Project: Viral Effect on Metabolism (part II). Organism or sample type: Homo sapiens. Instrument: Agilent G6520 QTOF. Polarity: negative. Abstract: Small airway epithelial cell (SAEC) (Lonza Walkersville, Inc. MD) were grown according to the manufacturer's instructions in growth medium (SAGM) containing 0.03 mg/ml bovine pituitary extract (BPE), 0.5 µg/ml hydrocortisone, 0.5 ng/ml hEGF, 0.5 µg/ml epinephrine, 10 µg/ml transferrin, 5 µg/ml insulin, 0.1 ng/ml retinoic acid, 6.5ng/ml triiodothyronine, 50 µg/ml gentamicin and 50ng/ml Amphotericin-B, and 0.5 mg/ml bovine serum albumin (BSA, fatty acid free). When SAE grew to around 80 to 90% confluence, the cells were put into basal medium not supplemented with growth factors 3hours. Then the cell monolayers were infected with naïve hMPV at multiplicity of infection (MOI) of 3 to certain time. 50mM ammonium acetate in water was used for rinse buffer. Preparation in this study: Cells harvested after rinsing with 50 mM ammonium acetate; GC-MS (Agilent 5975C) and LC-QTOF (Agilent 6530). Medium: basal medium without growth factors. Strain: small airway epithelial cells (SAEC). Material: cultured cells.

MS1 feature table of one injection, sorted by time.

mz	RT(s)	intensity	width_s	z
426.154	451	1.4e3	37	-
649.214	452	3.4e3	44	-
325.184	452	1.2e3	97	-
319.026	453	1.9e3	65	-
124.007	454	2.2e3	57	-
223.015	454	1.3e3	23	-
190.054	455	1.8e3	79	-
242.075	455	1.6e3	46	-
223.013	457	1.4e3	32	-
211.066	458	1.9e3	167	-
494.968	458	1.8e3	227	-
287.098	459	1.3e3	11	-
336.098	459	1.1e3	43	-
449.125	461	1.2e3	16	-
269.247	461	1.1e3	89	-
279.004	461	1.1e3	50	-
280.983	462	2.9e3	168	-
498.223	462	1.3e3	19	-
384.143	464	2.4e3	55	-
375.119	464	1.8e3	46	-
189.034	464	9.8e2	9	-
168.046	465	2.7e3	58	-
129.048	465	2.0e3	58	-
158.082	465	1.4e3	100	-
116.962	465	1.2e3	16	-
580.964	465	1.0e3	37	-
230.987	466	3.2e3	246	-
359.068	466	2.1e3	61	-
519.119	466	1.7e3	50	-
144.995	466	1.5e3	51	-
530.965	466	1.1e3	154	-
207.199	466	1.1e3	68	-
275.105	467	1.1e3	26	-
205.050	468	1.5e3	21	-
330.095	469	3.3e3	21	-
380.976	469	1.7e3	76	-
287.101	470	1.2e3	22	-
389.034	470	1.1e3	29	-
503.147	471	1.9e3	50	-
261.059	472	1.1e3	27	-
